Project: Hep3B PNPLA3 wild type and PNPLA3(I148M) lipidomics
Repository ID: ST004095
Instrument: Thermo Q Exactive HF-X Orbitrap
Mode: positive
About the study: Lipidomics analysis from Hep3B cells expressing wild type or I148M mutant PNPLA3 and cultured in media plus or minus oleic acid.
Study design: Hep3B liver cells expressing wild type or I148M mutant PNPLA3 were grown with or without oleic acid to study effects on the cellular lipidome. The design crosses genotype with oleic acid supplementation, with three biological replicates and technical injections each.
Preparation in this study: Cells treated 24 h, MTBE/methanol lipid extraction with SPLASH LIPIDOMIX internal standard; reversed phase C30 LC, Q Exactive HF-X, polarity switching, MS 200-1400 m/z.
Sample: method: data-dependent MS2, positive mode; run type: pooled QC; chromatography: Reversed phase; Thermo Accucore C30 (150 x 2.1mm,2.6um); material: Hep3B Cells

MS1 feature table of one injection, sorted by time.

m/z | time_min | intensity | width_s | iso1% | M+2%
1490.1078 | 11.99 | 2.0e5 | 9 | - | -
302.7942 | 11.99 | 1.9e5 | 7 | - | -
1544.1531 | 11.99 | 1.8e5 | 9 | 71 | -
832.5818 | 12.00 | 7.4e5 | 22 | - | -
591.5331 | 12.00 | 2.2e5 | 9 | - | -
1574.1158 | 12.00 | 1.9e5 | 11 | 91 | -
655.5631 | 12.00 | 1.8e5 | 6 | - | -
1532.0647 | 12.01 | 9.3e5 | 4 | 82 | 104
1512.0966 | 12.01 | 6.4e5 | 6 | 78 | 86
651.5340 | 12.01 | 5.9e5 | 10 | - | -
1538.1077 | 12.01 | 5.7e5 | 6 | 76 | 60
1520.1484 | 12.01 | 4.8e5 | 9 | 77 | -
1576.1297 | 12.01 | 4.8e5 | 7 | 79 | 55
803.5779 | 12.01 | 3.1e5 | 4 | - | -
778.8936 | 12.01 | 2.9e5 | 15 | - | -
821.6083 | 12.01 | 2.7e5 | 9 | - | -
817.3811 | 12.01 | 2.6e5 | 14 | - | -
311.2576 | 12.01 | 2.1e5 | 15 | - | -
632.5243 | 12.01 | 2.0e5 | 9 | 49 | -
556.4407 | 12.01 | 1.9e5 | 4 | - | -
761.3694 | 12.01 | 1.8e5 | 5 | - | -
1524.1011 | 12.01 | 1.8e5 | 8 | 97 | -
773.7877 | 12.01 | 1.8e5 | 7 | - | -
687.6303 | 12.01 | 1.8e5 | 10 | - | -
889.5789 | 12.02 | 1.4e6 | 6 | 57 | 16
563.5028 | 12.02 | 7.6e5 | 7 | 45 | -
818.5675 | 12.02 | 6.5e5 | 9 | 65 | -
1551.1183 | 12.02 | 4.6e5 | 9 | - | -
1508.0664 | 12.02 | 4.5e5 | 5 | 125 | 87
1655.1093 | 12.02 | 3.7e5 | 5 | 119 | 92
760.3782 | 12.02 | 3.4e5 | 7 | - | -
931.6082 | 12.02 | 2.6e5 | 6 | 70 | -
1496.0661 | 12.02 | 2.3e5 | 7 | 85 | -
1560.0949 | 12.02 | 1.9e5 | 7 | - | -
1470.0524 | 12.02 | 1.8e5 | 4 | 99 | -
692.5580 | 12.03 | 4.9e5 | 16 | 43 | -
793.5559 | 12.03 | 2.5e6 | 11 | - | -
626.5217 | 12.03 | 1.9e6 | 6 | - | -
653.5492 | 12.03 | 8.3e5 | 6 | 37 | -
582.5087 | 12.03 | 2.6e5 | 16 | - | -
